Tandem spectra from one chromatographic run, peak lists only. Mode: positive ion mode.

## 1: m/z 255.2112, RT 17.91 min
131.0928 57
145.1727 112
153.2019 72
157.1344 85
163.1040 55
185.1663 121
195.0779 234
199.1749 376
209.1578 205
237.2064 999

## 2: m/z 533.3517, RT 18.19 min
311.2611 226
312.3828 299
425.4651 228
427.7978 248
473.3081 489
475.3682 229
489.3775 297
515.4775 806
516.4648 297
525.1014 999

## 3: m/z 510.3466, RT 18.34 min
244.0560 78
311.3657 999
384.3027 60
430.4109 699
447.2776 170
452.3558 80
465.5326 144
491.9003 57
492.6680 257
493.4758 259

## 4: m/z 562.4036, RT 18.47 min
405.9351 146
454.4628 151
474.5634 137
499.5070 148
502.3422 163
504.3733 448
531.8304 144
544.4641 999
545.4776 530
553.9297 211

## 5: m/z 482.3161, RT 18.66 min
244.0923 83
283.3158 999
284.1946 64
402.4337 740
464.5620 54
465.4368 574

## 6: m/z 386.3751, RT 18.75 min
328.3660 999
341.3486 44
368.4310 103
369.4014 108

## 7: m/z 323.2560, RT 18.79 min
97.0963 126
163.2129 106
165.1799 105
221.1647 103
268.1584 206
277.2832 162
287.2796 207
295.3303 98
305.3448 999
306.2779 88

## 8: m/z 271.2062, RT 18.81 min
133.0206 63
165.1234 124
175.1162 58
187.1565 225
197.0827 105
201.1741 233
215.2075 234
239.1671 106
253.2526 999
254.1946 58

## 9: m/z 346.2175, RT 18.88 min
207.0828 999
208.1386 48
233.1873 122
311.1812 634
329.3196 93

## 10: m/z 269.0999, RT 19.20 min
123.0851 166
124.9929 51
149.1394 119
163.1639 46
193.1452 67
213.1891 48
223.2102 62
233.1831 507
237.1895 68
251.1812 999

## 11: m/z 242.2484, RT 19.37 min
84.0275 135
113.0610 141
156.0669 121
182.9908 487
184.2121 195
196.1885 227
197.1815 154
200.2038 88
224.2295 999
225.2293 451

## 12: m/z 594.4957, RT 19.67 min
144.9825 226
184.0184 84
216.9837 128
289.1450 425
361.3449 108
433.3466 147
505.3650 151
535.3264 77
576.6143 148
577.5013 999

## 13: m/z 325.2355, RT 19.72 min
114.0188 84
123.1193 83
251.3096 75
253.2625 119
265.2474 87
267.2075 86
269.1961 88
289.3502 300
307.2806 999
308.2835 85

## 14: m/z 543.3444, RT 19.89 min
321.1890 47
437.4143 53
464.3549 51
483.4329 67
485.3315 466
487.2882 49
508.4322 126
525.5253 344
526.4150 406
535.1365 999

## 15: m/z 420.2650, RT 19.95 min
335.3239 158
342.2554 204
343.2418 197
361.2713 153
364.2992 154
375.3683 225
388.3203 328
402.3831 999
403.3195 901
409.3028 258

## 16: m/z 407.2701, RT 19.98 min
109.1011 528
111.1170 399
123.1174 659
133.0869 999
135.0806 481
149.0605 573
160.0000 349
291.2303 687
305.2451 579
326.7367 370

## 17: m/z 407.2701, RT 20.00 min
133.0536 143
239.1563 161
285.1900 120
291.2188 116
305.2917 83
347.3503 222
349.4144 222
351.3076 127
389.3747 999
390.3516 179

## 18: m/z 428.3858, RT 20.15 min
270.3351 588
309.3669 321
318.9789 622
340.9698 839
343.1443 192
359.1576 285
365.4035 440
383.3404 693
410.4120 592
411.3654 999

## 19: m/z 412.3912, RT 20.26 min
128.9535 518
242.0942 999
263.9496 180
273.1826 212
301.1095 494
301.1416 604
301.2441 200
327.3086 198
328.0791 223
389.1439 217

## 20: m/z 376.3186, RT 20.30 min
233.1843 221
258.2610 153
292.1696 163
293.2376 342
317.3278 132
334.8831 710
341.3849 217
345.2903 298
358.3419 999
359.3084 300

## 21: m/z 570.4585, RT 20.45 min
133.0860 999
137.0551 67
177.1127 164
180.9450 81
182.1707 77
313.3801 71
465.2370 257
483.2448 98
523.2811 61
543.9409 66

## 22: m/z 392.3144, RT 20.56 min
164.1050 33
221.1754 51
222.1790 36
250.1779 42
251.1813 33
262.1781 343
263.1814 474
291.2130 33
375.3064 77
392.3139 999

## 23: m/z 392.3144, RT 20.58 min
221.1173 157
222.2281 128
223.1829 63
250.1219 154
251.1392 219
262.2427 295
263.1492 411
348.3921 58
375.3012 999
376.2867 355

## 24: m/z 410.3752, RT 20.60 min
350.3878 999
352.4055 232
365.3662 80
369.1740 115
392.4488 396
393.3752 143

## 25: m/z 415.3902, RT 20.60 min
95.0860 75
149.0606 44
167.1045 999
168.1076 62
303.1116 56
326.9669 91
344.9769 222
345.9774 69
359.1774 231
366.1888 45

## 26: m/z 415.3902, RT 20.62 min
142.0611 216
210.1087 241
212.1240 216
226.1213 150
334.3232 129
335.3021 479
336.3311 573
352.2843 999
359.3432 137
397.2914 347

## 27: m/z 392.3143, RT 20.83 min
164.0724 41
192.0660 61
233.1389 55
236.1223 56
250.1762 132
261.1946 80
262.1592 999
374.3296 458

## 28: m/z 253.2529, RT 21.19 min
109.1195 120
123.1464 194
137.1300 192
177.0700 124
195.2099 120
207.2650 162
211.1547 197
217.2649 166
235.2621 999
236.1182 134

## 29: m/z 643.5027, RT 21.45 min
377.2545 31
445.3162 211
475.3145 36
489.3800 89
501.3792 18
531.3768 405
557.4406 124
643.5028 999

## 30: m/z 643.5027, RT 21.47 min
378.3557 71
445.3589 230
475.3944 66
531.4579 999
557.5343 237
613.6753 44

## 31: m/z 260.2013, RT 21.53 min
104.9493 100
155.0076 141
160.0196 322
178.1320 101
185.9453 255
221.2799 157
232.2647 137
242.2686 112
243.2130 999
251.0093 142

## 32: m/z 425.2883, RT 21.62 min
226.2409 126
285.1577 100
322.6666 166
347.3843 141
351.3668 195
365.3733 223
380.3435 163
397.4238 106
407.3943 845
408.4109 999

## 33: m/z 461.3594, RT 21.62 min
176.9030 73
176.9928 130
297.9467 73
348.2879 144
403.3166 80
409.2726 74
417.2406 177
418.2420 924
443.3491 113
461.3641 999

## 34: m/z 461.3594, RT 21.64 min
374.4186 218
401.4355 212
403.3515 205
416.3445 245
417.3197 253
418.3672 724
443.4363 999
444.2849 216
452.3570 190
453.1217 207

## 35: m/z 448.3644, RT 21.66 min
171.1227 999
308.2720 62
371.2076 90
385.4060 45
388.2487 49
403.2534 616
430.4444 235
431.5013 136
439.2144 43

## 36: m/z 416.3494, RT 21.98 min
285.2427 109
315.2724 155
331.1831 161
353.2722 208
358.2927 146
360.3307 106
371.2997 178
381.3076 170
398.4837 362
399.4163 999

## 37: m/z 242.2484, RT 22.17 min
86.1021 74
142.1825 115
182.0323 499
186.1785 151
187.1473 199
187.9291 121
197.2056 111
200.2463 999
224.2807 640
225.1915 509

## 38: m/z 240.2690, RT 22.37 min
86.0131 211
95.1005 251
134.1316 204
152.1223 261
164.1669 130
181.1467 999
194.2469 158
195.1340 298
199.0006 199
222.2664 506

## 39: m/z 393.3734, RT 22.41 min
109.0717 129
123.1256 79
151.1802 203
191.1617 84
193.1331 65
233.2817 96
337.2136 62
357.4433 66
375.3970 999
376.3151 436

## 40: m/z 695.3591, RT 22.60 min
610.3881 415
621.2817 426
632.5323 542
634.5012 544
635.4078 368
649.4850 380
660.6558 451
677.6525 999
678.4788 664
686.8882 749

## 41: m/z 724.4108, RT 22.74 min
184.1235 412
323.0428 348
376.9590 348
674.7014 352
675.6771 999
692.6960 365
705.3133 517
706.7154 871
707.5428 706
716.2283 587

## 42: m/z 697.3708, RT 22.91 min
109.8618 70
203.2163 65
332.8617 64
439.3965 64
525.1671 80
581.2438 999
590.5588 70
606.4092 65
637.3062 892
659.2808 189

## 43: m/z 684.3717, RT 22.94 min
355.0708 40
359.0284 61
429.0886 57
569.4033 104
582.2464 259
583.2498 716
638.3146 104
639.3123 999

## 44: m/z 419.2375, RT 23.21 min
117.0272 357
193.1044 208
219.1409 97
221.1230 496
297.1985 999
363.1980 68
401.3317 116

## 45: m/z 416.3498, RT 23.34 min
283.2636 999
297.2793 254

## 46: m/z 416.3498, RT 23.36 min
283.2473 999
371.3194 60
398.3919 265
399.4124 224

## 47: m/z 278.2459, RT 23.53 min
147.0506 544
152.1377 789
166.0806 391
208.2672 289
215.2652 495
219.1707 275
234.1306 360
235.0198 270
260.2315 999
269.7703 201

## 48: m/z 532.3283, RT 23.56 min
102.0911 207
128.9532 55
265.1782 47
311.2949 999
377.2987 43
390.2704 44
408.3474 84
419.3006 100
420.3096 112
532.3293 102

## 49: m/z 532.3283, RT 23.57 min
283.2891 184
311.3434 871
419.4398 482
420.4740 549
428.4757 177
451.2851 170
473.7462 163
487.5479 178
514.5737 999
515.5692 588

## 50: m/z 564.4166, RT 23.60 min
480.4355 999
481.4218 103
508.4232 408
509.4284 55
547.4244 55

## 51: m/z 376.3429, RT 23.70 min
83.0651 147
85.0785 118
95.0638 83
111.0570 76
113.0135 349
131.0054 999
255.2852 53
331.3340 87
358.3430 94
359.3456 53

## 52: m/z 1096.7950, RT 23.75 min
309.2830 76
357.3068 131
397.3100 105
441.3610 84
661.2001 45
947.8154 54
992.0208 75
1011.9927 49
1078.4958 129
1079.9698 999

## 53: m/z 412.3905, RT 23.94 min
287.2169 215
291.3109 112
339.3034 100
355.4268 199
357.3695 227
367.3377 348
368.4325 160
377.3943 240
395.3903 999
396.3200 237

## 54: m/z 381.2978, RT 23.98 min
112.9534 215
126.9905 161
277.3172 150
279.3005 61
307.2903 92
311.2902 52
321.2809 115
323.3202 116
345.3455 120
363.3925 999

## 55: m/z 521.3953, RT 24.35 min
419.4194 148
461.3749 437
463.4637 125
465.3640 183
478.1266 220
491.8749 137
503.4395 999
504.4434 581
513.1375 189
521.3911 267

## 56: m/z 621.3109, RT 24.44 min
565.3220 999
566.3960 262
603.6380 59
612.9705 64

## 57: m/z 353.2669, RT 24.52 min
109.0566 653
123.0543 497
137.0900 377
151.0988 999
165.1356 442
179.1463 310
191.1869 465
193.1784 667
317.3888 674
335.3668 961

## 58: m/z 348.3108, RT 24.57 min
109.1012 515
151.0972 999
285.0578 508

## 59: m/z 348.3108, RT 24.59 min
89.0543 467
133.0153 424
134.1756 169
151.0410 999
152.0660 400
263.0363 96
285.0739 101
330.3904 610
331.3616 248
340.3841 122

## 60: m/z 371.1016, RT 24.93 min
217.0617 90
241.1201 66
259.1874 132
268.2505 83
311.1578 48
315.2856 107
352.3412 91
353.3408 130
355.0779 999

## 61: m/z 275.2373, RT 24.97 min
109.0992 179
123.0535 332
135.0600 183
165.0788 359
191.1832 573
205.1603 336
215.0075 161
219.1676 181
257.1840 999
258.1463 149

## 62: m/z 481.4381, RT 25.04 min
301.2131 122
341.3811 146
421.3655 172
423.2365 128
436.4619 159
437.5189 132
445.4303 227
463.5031 999
464.3662 686
481.4422 157

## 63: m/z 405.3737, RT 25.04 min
95.0853 105
109.1011 220
121.1013 112
123.1171 146
137.0964 327
137.1326 98
139.1121 181
151.1116 94
387.3630 113
405.3688 999

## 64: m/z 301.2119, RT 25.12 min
189.0282 677
203.2211 568
217.2148 728
240.2166 656
241.1568 473
243.1151 570
245.2563 543
255.2617 999
282.7118 825
284.2770 833

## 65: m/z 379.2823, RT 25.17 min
295.2992 59
319.2629 334
323.2560 144
333.3700 84
334.3003 501
343.3770 95
351.3264 62
361.2846 999
362.3442 152
370.7452 61

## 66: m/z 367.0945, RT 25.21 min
123.0842 334
151.1554 148
165.2091 112
193.2013 117
307.3320 116
309.0577 851
311.2558 137
340.1522 275
348.4091 205
349.3401 999

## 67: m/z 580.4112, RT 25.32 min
301.2055 242
302.1576 82
496.3742 999
497.3542 68
524.3940 189
525.4071 48
562.4880 41

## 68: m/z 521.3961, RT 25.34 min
405.3652 108
417.3379 118
433.5160 137
461.3996 615
463.4955 153
475.5624 186
485.4160 149
503.4329 999
504.5132 384
512.8458 176

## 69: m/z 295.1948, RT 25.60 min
97.1320 118
109.0799 159
123.0489 126
137.1228 192
151.1181 175
179.2292 190
193.1900 184
249.2916 137
259.2396 144
277.2688 999

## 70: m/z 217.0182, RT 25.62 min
155.0742 611
157.1009 999
158.1321 51
173.1273 421
199.2064 263

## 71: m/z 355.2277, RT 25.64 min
266.9992 42
285.0101 82
295.1946 999
296.1983 74
313.2053 551
314.2098 40
326.3422 180
327.3460 92
355.2273 214

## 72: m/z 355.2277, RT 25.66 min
295.2203 999
296.2095 75
299.3409 58
313.1704 123
337.3621 266

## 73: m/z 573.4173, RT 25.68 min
285.2877 172
384.9343 160
435.4699 431
513.3015 273
514.3834 327
515.5693 647
537.6705 271
554.8038 207
555.6044 999
556.6317 494

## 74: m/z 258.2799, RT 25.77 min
72.0751 103
89.8937 112
213.2724 59
215.9752 80
221.1918 121
223.2746 176
229.0949 225
231.1656 228
239.1970 60
241.2339 999

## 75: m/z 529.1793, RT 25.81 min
251.0255 55
340.1228 136
361.3105 47
469.2369 111
471.4143 84
485.4018 62
487.0596 73
510.5031 157
512.0063 999
512.7162 51

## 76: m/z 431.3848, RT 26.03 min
95.0287 49
163.0876 128
173.0922 350
191.1231 89
198.2274 50
209.1226 154
226.1541 106
227.1813 49
228.1847 220
244.1128 999

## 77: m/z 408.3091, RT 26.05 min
178.1208 57
221.1760 61
248.1626 475
249.1656 434
250.1787 443
266.1729 834
267.1764 999
268.1787 158
390.3000 160
408.3098 342

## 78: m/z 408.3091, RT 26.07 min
220.1320 173
221.1000 915
222.1035 229
248.1408 89
249.1265 325
250.1297 999
266.1420 749
334.3130 79
362.3293 675
363.2344 153

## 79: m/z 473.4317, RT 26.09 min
123.1091 233
191.1267 163
389.4243 134
393.4579 182
413.3779 222
417.4027 999
427.4808 138
438.8661 201
455.4855 810
456.4142 550

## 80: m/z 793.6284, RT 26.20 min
241.8390 232
408.3279 999
574.2440 239
606.8268 300
608.6869 832
651.3408 235
735.7045 271
764.6038 239
775.4627 269
785.2476 361

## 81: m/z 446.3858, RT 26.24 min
189.2085 85
285.3165 103
304.3764 105
386.4493 235
400.7347 96
411.4398 129
428.4879 611
429.3095 561
430.2597 999
437.3860 89

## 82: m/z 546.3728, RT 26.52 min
100.8677 73
104.1070 461
120.0021 59
128.9534 64
146.9822 212
210.1858 67
341.3052 194
352.3221 126
446.9127 69
487.2795 999

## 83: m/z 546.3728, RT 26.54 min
415.3983 94
459.4608 134
461.2688 125
486.4014 212
487.3754 999
488.4464 224
511.3984 224
527.6608 81
528.5071 363
529.4371 984

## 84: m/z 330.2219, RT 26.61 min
252.1917 111
253.0807 243
254.1837 199
270.2978 999
274.2204 105
284.3075 72
294.7423 110
312.3846 749
313.2875 335
321.8082 62

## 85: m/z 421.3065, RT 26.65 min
321.2985 53
331.1898 49
347.3938 51
358.3759 155
361.3070 153
365.3014 64
375.3636 48
376.2393 999
385.4406 59
403.3704 686

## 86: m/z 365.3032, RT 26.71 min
109.0261 85
123.1157 122
151.1214 80
165.1609 73
205.2437 133
249.2551 76
305.3035 68
307.3319 251
319.3136 71
347.3558 999

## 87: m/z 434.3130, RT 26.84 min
321.0958 195
323.0936 273
346.2448 189
361.3517 161
376.3568 464
377.3683 311
378.3142 585
389.4105 206
415.8680 464
416.5053 999

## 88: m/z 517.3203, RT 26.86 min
369.2676 150
383.3907 127
415.3031 135
432.2550 157
443.4269 204
457.2293 108
472.2629 162
499.4498 999
500.4090 163
508.3861 124

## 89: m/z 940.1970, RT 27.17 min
340.0883 183
538.4559 47
566.2393 999
584.2550 687
822.2854 46
922.8632 61

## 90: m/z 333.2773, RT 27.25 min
135.0270 160
151.1716 328
175.1266 116
202.2339 767
203.1471 128
221.1510 190
249.2495 428
274.9436 111
277.2585 260
315.3529 999

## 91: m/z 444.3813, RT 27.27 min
283.1152 150
318.2900 155
325.3460 276
335.2415 141
381.4236 411
385.2374 175
388.3264 802
426.4489 765
427.3492 999
429.1843 798

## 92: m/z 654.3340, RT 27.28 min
123.0245 53
150.1700 46
157.1039 44
205.8098 48
311.2959 128
337.0263 99
344.9680 49
393.0871 300
637.3063 999

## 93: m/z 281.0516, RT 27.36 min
95.0855 16
96.8867 6
97.1013 10
104.0209 5
109.1016 19
111.1167 6
123.1169 16
245.2263 7
263.2376 16
281.0517 999

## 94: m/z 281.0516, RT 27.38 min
81.1048 71
97.0526 79
123.1248 120
137.1650 65
179.2290 73
207.2192 63
221.2680 99
225.0097 156
263.2703 999
264.2709 111

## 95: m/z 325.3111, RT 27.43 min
95.0854 545
97.1011 476
109.1013 906
111.1170 386
121.1012 344
123.1170 666
137.1326 355
149.1329 413
163.1483 352
325.3077 999

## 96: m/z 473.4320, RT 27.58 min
244.2634 176
251.1858 131
362.3409 240
413.3486 198
415.4041 193
417.2696 385
428.4648 134
438.4271 135
455.3986 999
456.3983 335

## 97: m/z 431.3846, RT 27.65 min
98.9842 120
132.0812 95
178.0865 74
311.2950 557
312.2985 999
313.3017 746

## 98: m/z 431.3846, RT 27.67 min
173.0854 225
174.0669 253
227.1760 209
228.1617 694
229.2062 650
244.1267 887
245.1809 999
311.3157 437
312.3430 998
313.3450 286

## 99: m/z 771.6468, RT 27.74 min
183.9908 375
228.1184 196
244.2038 189
398.3456 244
712.6860 999
713.6818 215
736.2349 195
753.0922 239
754.0791 440
754.7702 290

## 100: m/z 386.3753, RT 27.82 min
297.3714 220
312.1735 74
327.2938 44
341.3802 237
345.3633 64
351.1808 58
354.3810 45
368.3310 999
369.4036 454
377.8363 94

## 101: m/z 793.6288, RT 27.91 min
408.3748 822
425.4231 336
456.1548 682
606.7389 486
608.7535 999
695.8660 330
735.5526 576
766.3073 558
775.5627 759
784.4329 319

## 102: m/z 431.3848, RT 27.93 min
98.9841 106
311.2949 673
312.2984 999

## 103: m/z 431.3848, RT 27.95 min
163.0792 111
173.0844 226
181.1465 117
198.1648 130
209.1425 126
227.1480 152
228.1856 635
244.1444 999
311.3567 980
312.3377 559

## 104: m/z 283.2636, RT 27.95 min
95.0856 117
97.1011 110
111.1172 86
133.0866 106
149.1327 137
163.1485 91
177.1648 73
247.2425 313
265.2524 182
283.2653 999

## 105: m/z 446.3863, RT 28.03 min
101.0929 51
226.1469 999
361.9971 53
366.2719 51
369.3642 55
386.1847 91
388.2697 70
429.4120 415
430.1664 984
431.2634 81

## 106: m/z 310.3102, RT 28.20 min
109.0721 99
224.1797 95
226.2250 123
252.1127 117
266.3085 142
268.3311 185
274.2573 163
278.0683 107
292.2973 999
293.3309 268

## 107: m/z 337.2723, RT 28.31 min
81.1166 78
123.0996 97
151.0824 176
183.1114 94
239.1371 79
291.3114 145
306.2543 120
307.3252 999
319.2822 987
320.1612 122

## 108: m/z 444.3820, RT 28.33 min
185.9149 42
219.9117 48
231.1640 42
238.7848 42
311.2944 999
352.2002 41
427.3414 372
428.3456 46

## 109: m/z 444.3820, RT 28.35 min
300.3395 99
311.3320 999
359.3652 89
381.3165 73
384.3187 84
388.4088 72
399.3742 71
426.3665 501
427.4002 500
429.2083 113

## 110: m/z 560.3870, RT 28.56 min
455.4260 271
473.4727 332
475.1309 361
497.3667 293
500.2678 573
502.5610 388
525.5966 397
541.8105 571
542.6583 993
543.4855 999

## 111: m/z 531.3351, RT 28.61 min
446.3342 385
471.3330 865
475.4144 487
486.3769 262
487.3902 262
495.3930 179
496.4746 153
501.7892 180
513.5127 999
514.4232 196

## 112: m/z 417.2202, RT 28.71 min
305.1593 48
319.2183 95
361.1547 999
363.2126 139
375.2172 137
399.3249 186

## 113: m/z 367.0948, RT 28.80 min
123.0759 103
137.1139 87
191.1887 77
283.3397 100
296.3668 75
309.1426 428
323.2793 74
340.1345 148
348.6774 108
349.3813 999

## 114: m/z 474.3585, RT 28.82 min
109.1011 44
139.0759 41
151.1487 45
195.1383 999
196.1417 722
222.9765 53
362.1600 99
363.1630 123
418.2221 70
419.2254 262

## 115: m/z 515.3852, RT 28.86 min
326.3387 194
383.3719 196
430.2770 189
455.1972 632
455.9329 170
459.3915 591
473.5095 193
497.3176 999
498.4977 547
506.8313 374

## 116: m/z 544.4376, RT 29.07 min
270.2278 152
346.1650 130
455.3764 141
486.5540 148
497.5043 332
498.9181 210
509.5106 227
514.6787 150
526.5244 999
527.4402 834

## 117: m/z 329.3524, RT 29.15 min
98.9421 68
175.0459 277
217.1564 126
250.9692 488
253.0330 682
255.2540 231
268.2686 157
269.1984 91
273.1762 258
311.3875 999

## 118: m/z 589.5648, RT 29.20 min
306.2345 999
502.6010 205
529.4431 94
531.4098 103
571.4886 286
572.5325 124
573.5203 85

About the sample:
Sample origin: Homo sapiens
Acquired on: LTQ Orbitrap Velos
Material: primary lung fibroblasts
Method: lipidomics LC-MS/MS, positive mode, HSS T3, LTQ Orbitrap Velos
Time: 12 h
Treatment: mock infection (no virus)
Dataset: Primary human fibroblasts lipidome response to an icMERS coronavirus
